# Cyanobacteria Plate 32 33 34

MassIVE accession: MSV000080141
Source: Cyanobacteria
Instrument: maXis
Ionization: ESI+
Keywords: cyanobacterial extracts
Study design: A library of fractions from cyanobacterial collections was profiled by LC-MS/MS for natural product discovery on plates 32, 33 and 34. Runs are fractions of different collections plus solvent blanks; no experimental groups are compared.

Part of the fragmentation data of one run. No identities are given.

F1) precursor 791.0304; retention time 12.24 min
| m/z | 相対強度 [%] |
| :--- | :--- |
| 117.0912 | 41 |
| 157.1005 | 26 |
| 173.1163 | 47 |
| 175.1323 | 43 |
| 233.1741 | 41 |
| 389.2532 | 33 |
| 433.2787 | 38 |
| 447.2961 | 29 |
| 491.3187 | 42 |
| 505.3336 | 35 |
| 533.3452 | 27 |
| 549.3576 | 95 |
| 563.3787 | 50 |
| 591.3873 | 25 |
| 593.3860 | 38 |
| 607.4017 | 64 |
| 608.4092 | 25 |
| 621.4178 | 39 |
| 651.4286 | 44 |
| 665.4428 | 63 |
| 666.4524 | 34 |
| 679.4626 | 41 |
| 709.4698 | 45 |
| 723.4869 | 71 |
| 767.5101 | 54 |
| 768.5176 | 30 |
| 781.5273 | 38 |
| 787.5391 | 28 |
| 787.7987 | 31 |
| 788.5388 | 51 |
| 788.7898 | 27 |
| 789.0344 | 34 |
| 789.2879 | 43 |
| 791.0337 | 100 |

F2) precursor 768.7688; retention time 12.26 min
| m/z | 相対強度 [%] |
| :--- | :--- |
| 115.0749 | 9 |
| 117.0904 | 9 |
| 424.2738 | 7 |
| 431.2776 | 8 |
| 447.2937 | 14 |
| 491.3232 | 14 |
| 504.3315 | 7 |
| 505.3389 | 12 |
| 511.3334 | 7 |
| 511.8420 | 7 |
| 518.3490 | 7 |
| 549.3609 | 12 |
| 563.3744 | 12 |
| 593.3884 | 9 |
| 607.4067 | 18 |
| 608.4057 | 6 |
| 619.4102 | 6 |
| 621.4202 | 13 |
| 651.4302 | 6 |
| 665.4467 | 15 |
| 666.4504 | 8 |
| 679.4617 | 11 |
| 680.4607 | 6 |
| 709.4719 | 11 |
| 723.4875 | 14 |
| 737.4989 | 7 |
| 753.4965 | 7 |
| 763.2695 | 12 |
| 765.2625 | 15 |
| 765.5140 | 16 |
| 765.7661 | 7 |
| 766.0291 | 9 |
| 766.2954 | 8 |
| 766.5419 | 9 |
| 766.7892 | 9 |
| 768.7698 | 100 |

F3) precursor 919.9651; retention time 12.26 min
| m/z | 相対強度 [%] |
| :--- | :--- |
| 115.0772 | 10 |
| 117.0911 | 16 |
| 157.1231 | 12 |
| 173.1154 | 12 |
| 175.1322 | 16 |
| 186.1265 | 16 |
| 389.2581 | 16 |
| 447.2897 | 13 |
| 491.3181 | 10 |
| 505.3346 | 15 |
| 563.3766 | 30 |
| 613.4080 | 10 |
| 621.4241 | 20 |
| 665.4440 | 10 |
| 666.4503 | 11 |
| 679.4670 | 15 |
| 723.4846 | 10 |
| 737.5032 | 11 |
| 738.5121 | 10 |
| 767.5227 | 11 |
| 781.5248 | 12 |
| 795.5423 | 19 |
| 851.5777 | 10 |
| 855.5806 | 10 |
| 897.6168 | 11 |
| 903.8582 | 10 |
| 915.2924 | 11 |
| 915.6298 | 17 |
| 915.9679 | 10 |
| 916.6450 | 12 |
| 916.9827 | 17 |
| 917.3341 | 10 |
| 917.9834 | 35 |
| 918.1106 | 9 |
| 918.3124 | 44 |
| 919.9689 | 100 |

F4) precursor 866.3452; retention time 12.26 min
| m/z | 相対強度 [%] |
| :--- | :--- |
| 115.0757 | 22 |
| 161.1154 | 20 |
| 173.1185 | 20 |
| 175.1325 | 18 |
| 179.1155 | 24 |
| 199.1265 | 18 |
| 273.1888 | 19 |
| 424.2720 | 19 |
| 447.2960 | 17 |
| 491.3228 | 17 |
| 563.3792 | 20 |
| 584.3786 | 18 |
| 593.3890 | 28 |
| 605.3902 | 17 |
| 607.4022 | 19 |
| 621.4232 | 21 |
| 651.4307 | 37 |
| 679.4662 | 27 |
| 709.4736 | 27 |
| 710.4767 | 18 |
| 723.4899 | 29 |
| 767.5089 | 20 |
| 797.5323 | 22 |
| 825.5559 | 19 |
| 830.8134 | 17 |
| 846.0603 | 19 |
| 855.5755 | 24 |
| 862.6024 | 17 |
| 863.0930 | 21 |
| 863.3314 | 23 |
| 863.6013 | 40 |
| 863.8440 | 46 |
| 864.0776 | 30 |
| 864.3264 | 29 |
| 864.6122 | 39 |
| 866.3489 | 100 |

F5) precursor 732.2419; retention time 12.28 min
| m/z | 相対強度 [%] |
| :--- | :--- |
| 117.0907 | 18 |
| 157.1222 | 8 |
| 173.1209 | 9 |
| 175.1319 | 19 |
| 230.1530 | 10 |
| 233.1748 | 10 |
| 273.1878 | 12 |
| 313.1963 | 12 |
| 324.2179 | 9 |
| 447.2915 | 14 |
| 453.2970 | 11 |
| 460.2917 | 10 |
| 490.3180 | 9 |
| 491.3195 | 10 |
| 505.3340 | 21 |
| 546.3533 | 9 |
| 549.3622 | 16 |
| 563.3752 | 23 |
| 564.3809 | 11 |
| 607.3981 | 25 |
| 608.4087 | 9 |
| 621.4158 | 27 |
| 622.4238 | 12 |
| 633.4142 | 10 |
| 651.4269 | 13 |
| 652.4281 | 9 |
| 665.4404 | 20 |
| 679.4596 | 12 |
| 723.4895 | 11 |
| 724.4808 | 8 |
| 727.4831 | 9 |
| 728.5111 | 9 |
| 728.7374 | 24 |
| 728.9908 | 19 |
| 729.2469 | 19 |
| 732.2462 | 100 |

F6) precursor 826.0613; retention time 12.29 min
| m/z | 相対強度 [%] |
| :--- | :--- |
| 115.0758 | 44 |
| 117.0901 | 73 |
| 161.1164 | 60 |
| 175.1309 | 77 |
| 179.1157 | 53 |
| 237.1589 | 46 |
| 388.2433 | 42 |
| 433.2778 | 77 |
| 447.2914 | 50 |
| 453.2919 | 45 |
| 475.3007 | 53 |
| 491.3208 | 46 |
| 504.3284 | 69 |
| 505.3352 | 43 |
| 535.3411 | 44 |
| 549.3632 | 64 |
| 562.3730 | 49 |
| 563.3770 | 44 |
| 593.3845 | 74 |
| 607.4033 | 75 |
| 608.4022 | 44 |
| 619.4023 | 44 |
| 651.4293 | 86 |
| 665.4453 | 100 |
| 679.4570 | 66 |
| 695.4536 | 44 |
| 709.4714 | 90 |
| 723.4856 | 57 |
| 753.4933 | 52 |
| 754.5103 | 44 |
| 767.5123 | 78 |
| 781.5289 | 56 |
| 794.2824 | 45 |
| 805.2957 | 63 |
| 805.5349 | 71 |
| 826.0594 | 48 |

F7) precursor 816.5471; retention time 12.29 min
| m/z | 相対強度 [%] |
| :--- | :--- |
| 115.0765 | 41 |
| 147.0984 | 29 |
| 173.1169 | 31 |
| 186.1225 | 29 |
| 219.1580 | 28 |
| 233.1731 | 37 |
| 366.2236 | 24 |
| 389.2520 | 36 |
| 433.2778 | 25 |
| 447.2937 | 39 |
| 482.3151 | 40 |
| 491.3217 | 36 |
| 492.3355 | 24 |
| 511.3378 | 26 |
| 533.3465 | 26 |
| 549.3640 | 47 |
| 550.3623 | 34 |
| 563.3746 | 45 |
| 593.3865 | 44 |
| 607.4006 | 64 |
| 621.4214 | 26 |
| 635.4081 | 35 |
| 651.4277 | 36 |
| 665.4483 | 47 |
| 666.4476 | 25 |
| 679.4600 | 24 |
| 696.4537 | 25 |
| 709.4744 | 43 |
| 723.4915 | 45 |
| 767.5104 | 42 |
| 768.5147 | 46 |
| 781.5287 | 39 |
| 816.5451 | 100 |

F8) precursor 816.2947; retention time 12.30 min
| m/z | 相対強度 [%] |
| :--- | :--- |
| 103.0741 | 51 |
| 117.0902 | 61 |
| 161.1188 | 51 |
| 175.1318 | 53 |
| 299.1824 | 44 |
| 375.2388 | 48 |
| 433.2743 | 85 |
| 446.2916 | 50 |
| 447.2994 | 39 |
| 491.3171 | 53 |
| 504.3286 | 68 |
| 505.3343 | 63 |
| 511.3264 | 42 |
| 533.3475 | 45 |
| 535.3500 | 41 |
| 549.3582 | 52 |
| 563.3743 | 53 |
| 593.3811 | 59 |
| 607.4005 | 71 |
| 608.4038 | 42 |
| 621.4139 | 42 |
| 651.4254 | 74 |
| 665.4392 | 92 |
| 666.4465 | 54 |
| 679.4549 | 51 |
| 709.4696 | 66 |
| 710.4685 | 61 |
| 723.4822 | 72 |
| 767.5091 | 56 |
| 779.5089 | 44 |
| 781.5240 | 63 |
| 811.5339 | 45 |
| 814.3100 | 57 |
| 816.2913 | 100 |

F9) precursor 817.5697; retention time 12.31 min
| m/z | 相対強度 [%] |
| :--- | :--- |
| 115.0770 | 46 |
| 117.0907 | 99 |
| 173.1168 | 62 |
| 175.1311 | 44 |
| 233.1789 | 40 |
| 389.2499 | 71 |
| 433.2775 | 42 |
| 447.2909 | 50 |
| 482.3072 | 50 |
| 482.8092 | 41 |
| 491.3156 | 43 |
| 533.3413 | 71 |
| 549.3581 | 54 |
| 562.3642 | 44 |
| 569.3766 | 55 |
| 584.3810 | 44 |
| 607.4020 | 73 |
| 621.4231 | 75 |
| 627.4174 | 51 |
| 651.4236 | 66 |
| 652.4306 | 49 |
| 665.4448 | 85 |
| 709.4710 | 98 |
| 723.4854 | 74 |
| 753.4948 | 40 |
| 767.5132 | 58 |
| 781.5289 | 75 |
| 782.5328 | 45 |
| 811.5363 | 57 |
| 814.0519 | 46 |
| 815.0547 | 46 |
| 815.3150 | 100 |
| 815.5534 | 46 |
| 816.0510 | 91 |
| 817.5612 | 48 |

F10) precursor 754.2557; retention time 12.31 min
| m/z | 相対強度 [%] |
| :--- | :--- |
| 117.0916 | 33 |
| 175.1335 | 52 |
| 186.1225 | 31 |
| 215.1431 | 35 |
| 233.1769 | 36 |
| 389.2497 | 46 |
| 433.2821 | 33 |
| 447.2914 | 44 |
| 460.3002 | 33 |
| 489.3148 | 36 |
| 491.3195 | 45 |
| 505.3315 | 53 |
| 506.3342 | 34 |
| 518.3414 | 39 |
| 547.3646 | 33 |
| 549.3596 | 76 |
| 563.3753 | 73 |
| 568.3614 | 31 |
| 593.3900 | 30 |
| 607.4030 | 86 |
| 608.4030 | 51 |
| 621.4176 | 61 |
| 651.4301 | 34 |
| 665.4449 | 90 |
| 666.4440 | 53 |
| 679.4584 | 66 |
| 709.4666 | 41 |
| 723.4846 | 59 |
| 737.4974 | 43 |
| 752.0067 | 39 |
| 752.2628 | 37 |
| 752.5141 | 38 |
| 754.2557 | 100 |

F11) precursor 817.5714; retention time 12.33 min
| m/z | 相対強度 [%] |
| :--- | :--- |
| 115.0777 | 42 |
| 117.0901 | 39 |
| 161.1179 | 74 |
| 175.1324 | 59 |
| 179.1176 | 40 |
| 433.2752 | 51 |
| 447.2932 | 45 |
| 475.3072 | 46 |
| 482.3210 | 39 |
| 491.3202 | 56 |
| 504.3284 | 51 |
| 549.3577 | 58 |
| 562.3680 | 37 |
| 563.3730 | 59 |
| 584.3880 | 39 |
| 591.3919 | 38 |
| 593.3958 | 39 |
| 607.4005 | 100 |
| 621.4140 | 79 |
| 637.4061 | 38 |
| 651.4277 | 65 |
| 665.4437 | 79 |
| 709.4695 | 99 |
| 723.4910 | 58 |
| 753.4969 | 39 |
| 767.5122 | 44 |
| 779.5188 | 38 |
| 781.5272 | 50 |
| 813.3201 | 55 |
| 814.0605 | 37 |
| 814.8125 | 47 |
| 815.0578 | 59 |
| 815.5478 | 43 |
| 815.5875 | 38 |
| 816.0482 | 93 |
| 817.5737 | 60 |

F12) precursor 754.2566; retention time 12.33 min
| m/z | 相対強度 [%] |
| :--- | :--- |
| 117.0899 | 65 |
| 157.1219 | 33 |
| 161.1168 | 38 |
| 175.1313 | 63 |
| 186.1223 | 32 |
| 208.1358 | 30 |
| 215.1425 | 44 |
| 219.1582 | 35 |
| 233.1718 | 37 |
| 389.2521 | 35 |
| 402.2568 | 34 |
| 447.2903 | 83 |
| 489.3173 | 39 |
| 491.3223 | 44 |
| 505.3296 | 57 |
| 518.3381 | 36 |
| 540.3502 | 35 |
| 549.3600 | 49 |
| 563.3772 | 65 |
| 564.3778 | 32 |
| 607.4006 | 95 |
| 621.4189 | 80 |
| 626.4079 | 31 |
| 651.4295 | 36 |
| 656.4381 | 32 |
| 665.4482 | 92 |
| 679.4600 | 61 |
| 709.4728 | 41 |
| 723.4886 | 56 |
| 724.4913 | 34 |
| 737.5000 | 61 |
| 752.0173 | 33 |
| 752.2681 | 31 |
| 754.2578 | 100 |

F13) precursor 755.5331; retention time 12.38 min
| m/z | 相対強度 [%] |
| :--- | :--- |
| 115.0746 | 32 |
| 117.0919 | 66 |
| 175.1324 | 45 |
| 208.1357 | 32 |
| 233.1759 | 33 |
| 331.2122 | 33 |
| 389.2516 | 65 |
| 402.2554 | 32 |
| 433.2780 | 46 |
| 447.2935 | 48 |
| 489.3194 | 42 |
| 491.3200 | 76 |
| 505.3354 | 67 |
| 517.3394 | 32 |
| 533.8448 | 36 |
| 547.3668 | 33 |
| 549.3604 | 98 |
| 563.3792 | 79 |
| 593.3871 | 46 |
| 607.4054 | 79 |
| 608.4079 | 49 |
| 621.4167 | 79 |
| 665.4471 | 100 |
| 666.4496 | 32 |
| 677.4520 | 33 |
| 709.4724 | 47 |
| 723.4899 | 45 |
| 724.4906 | 41 |
| 751.5401 | 34 |
| 752.0134 | 61 |
| 752.5100 | 55 |
| 752.7612 | 64 |
| 753.0114 | 61 |
| 753.2747 | 54 |
| 754.0090 | 81 |
| 755.5220 | 39 |

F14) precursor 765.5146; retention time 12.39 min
| m/z | 相対強度 [%] |
| :--- | :--- |
| 117.0925 | 67 |
| 173.1172 | 37 |
| 175.1346 | 59 |
| 233.1723 | 40 |
| 389.2486 | 62 |
| 395.2501 | 39 |
| 433.2763 | 41 |
| 447.2910 | 68 |
| 453.2960 | 34 |
| 482.3142 | 55 |
| 489.3187 | 34 |
| 491.3169 | 41 |
| 505.3357 | 74 |
| 506.3344 | 49 |
| 518.3459 | 39 |
| 539.3538 | 35 |
| 549.3600 | 41 |
| 562.3638 | 47 |
| 563.3788 | 87 |
| 591.3859 | 36 |
| 607.4055 | 100 |
| 621.4177 | 51 |
| 622.4209 | 36 |
| 637.4216 | 39 |
| 651.4284 | 41 |
| 665.4456 | 79 |
| 679.4603 | 64 |
| 709.4730 | 38 |
| 723.4848 | 71 |
| 724.4927 | 36 |
| 725.4879 | 35 |
| 737.4995 | 77 |
| 758.5164 | 42 |
| 763.2917 | 34 |
| 763.5117 | 44 |
| 765.5145 | 84 |

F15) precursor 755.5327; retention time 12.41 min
| m/z | 相対強度 [%] |
| :--- | :--- |
| 115.0743 | 45 |
| 117.0918 | 72 |
| 157.1031 | 29 |
| 175.1344 | 39 |
| 389.2555 | 37 |
| 431.2859 | 54 |
| 447.2934 | 80 |
| 453.2925 | 43 |
| 482.8218 | 30 |
| 489.3239 | 35 |
| 503.3223 | 32 |
| 505.3324 | 76 |
| 540.3606 | 31 |
| 549.3618 | 98 |
| 550.3643 | 43 |
| 562.3697 | 32 |
| 563.3777 | 100 |
| 569.8719 | 37 |
| 593.3831 | 30 |
| 598.3890 | 31 |
| 607.4017 | 88 |
| 621.4181 | 73 |
| 651.4313 | 43 |
| 665.4443 | 80 |
| 679.4607 | 52 |
| 709.4669 | 34 |
| 723.4852 | 77 |
| 724.4889 | 48 |
| 737.4994 | 42 |
| 752.2652 | 48 |
| 752.5192 | 52 |
| 753.0247 | 30 |
| 753.2672 | 44 |
| 753.5152 | 31 |
| 754.0073 | 68 |
| 755.5344 | 51 |

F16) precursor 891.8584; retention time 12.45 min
| m/z | 相対強度 [%] |
| :--- | :--- |
| 101.0573 | 32 |
| 103.0754 | 63 |
| 115.0754 | 36 |
| 117.0903 | 59 |
| 143.1071 | 49 |
| 161.1154 | 57 |
| 173.1200 | 39 |
| 175.1324 | 100 |
| 233.1711 | 41 |
| 236.1550 | 33 |
| 285.1596 | 37 |
| 389.2498 | 32 |
| 555.8582 | 40 |
| 591.3762 | 32 |
| 592.2655 | 35 |
| 593.3877 | 33 |
| 608.4043 | 37 |
| 609.2615 | 46 |
| 652.4381 | 37 |
| 664.9343 | 42 |
| 710.4717 | 40 |
| 723.4861 | 46 |
| 820.2991 | 41 |
| 856.3339 | 45 |
| 856.5767 | 32 |
| 856.8247 | 33 |
| 869.5775 | 37 |
| 870.5734 | 35 |
| 886.3760 | 42 |
| 887.5664 | 33 |
| 888.5681 | 97 |
| 889.3463 | 34 |
| 889.5867 | 53 |
| 889.8345 | 47 |
| 889.8521 | 36 |
| 891.8616 | 54 |

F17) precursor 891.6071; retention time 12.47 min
| m/z | 相対強度 [%] |
| :--- | :--- |
| 115.0750 | 32 |
| 147.1025 | 24 |
| 157.1232 | 24 |
| 161.1179 | 24 |
| 162.1198 | 25 |
| 173.1173 | 24 |
| 233.1757 | 25 |
| 389.2596 | 22 |
| 433.2781 | 24 |
| 491.3141 | 49 |
| 549.3638 | 33 |
| 577.3735 | 22 |
| 593.3837 | 27 |
| 607.3987 | 28 |
| 609.2700 | 36 |
| 621.4164 | 22 |
| 637.4136 | 23 |
| 651.4305 | 26 |
| 709.4768 | 38 |
| 723.4821 | 26 |
| 767.5101 | 26 |
| 781.5272 | 23 |
| 811.5461 | 23 |
| 825.5547 | 35 |
| 853.3104 | 26 |
| 855.5676 | 26 |
| 856.5745 | 28 |
| 856.8260 | 29 |
| 869.5781 | 22 |
| 878.8693 | 28 |
| 883.5906 | 22 |
| 887.5718 | 43 |
| 887.8557 | 23 |
| 888.5834 | 62 |
| 889.3402 | 28 |
| 891.6202 | 100 |

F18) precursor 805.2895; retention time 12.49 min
| m/z | 相対強度 [%] |
| :--- | :--- |
| 101.0575 | 7 |
| 115.0755 | 9 |
| 117.0905 | 10 |
| 161.1147 | 7 |
| 179.1152 | 7 |
| 219.1603 | 10 |
| 233.1730 | 9 |
| 448.2965 | 6 |
| 491.3190 | 7 |
| 503.3238 | 7 |
| 505.3354 | 8 |
| 547.3510 | 9 |
| 549.3590 | 8 |
| 563.3700 | 7 |
| 607.4031 | 7 |
| 621.4141 | 13 |
| 665.4472 | 10 |
| 679.4581 | 7 |
| 709.4648 | 12 |
| 723.4874 | 7 |
| 767.5080 | 9 |
| 768.5163 | 11 |
| 768.7604 | 6 |
| 781.5236 | 7 |
| 790.5304 | 8 |
| 790.7863 | 7 |
| 794.0380 | 7 |
| 795.5447 | 6 |
| 801.7913 | 12 |
| 802.0325 | 9 |
| 802.2854 | 6 |
| 802.5371 | 9 |
| 802.8036 | 8 |
| 803.0626 | 6 |
| 803.3089 | 7 |
| 805.2878 | 100 |

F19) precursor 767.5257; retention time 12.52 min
| m/z | 相対強度 [%] |
| :--- | :--- |
| 115.0736 | 18 |
| 117.0886 | 17 |
| 175.1310 | 27 |
| 233.1746 | 36 |
| 389.2478 | 21 |
| 447.2915 | 24 |
| 489.3098 | 18 |
| 491.3175 | 31 |
| 505.3361 | 31 |
| 533.8481 | 21 |
| 549.3570 | 30 |
| 563.3739 | 50 |
| 593.3870 | 25 |
| 598.3959 | 17 |
| 607.3970 | 40 |
| 621.4137 | 29 |
| 651.4251 | 23 |
| 665.4441 | 35 |
| 666.4446 | 17 |
| 679.4619 | 27 |
| 709.4685 | 26 |
| 710.4838 | 17 |
| 723.4890 | 28 |
| 737.4940 | 27 |
| 738.5040 | 19 |
| 754.2599 | 24 |
| 754.4998 | 20 |
| 763.0316 | 18 |
| 763.2638 | 40 |
| 764.2682 | 21 |
| 765.0056 | 53 |
| 765.2649 | 52 |
| 765.5126 | 64 |
| 765.7676 | 28 |
| 766.0240 | 34 |
| 767.5235 | 100 |
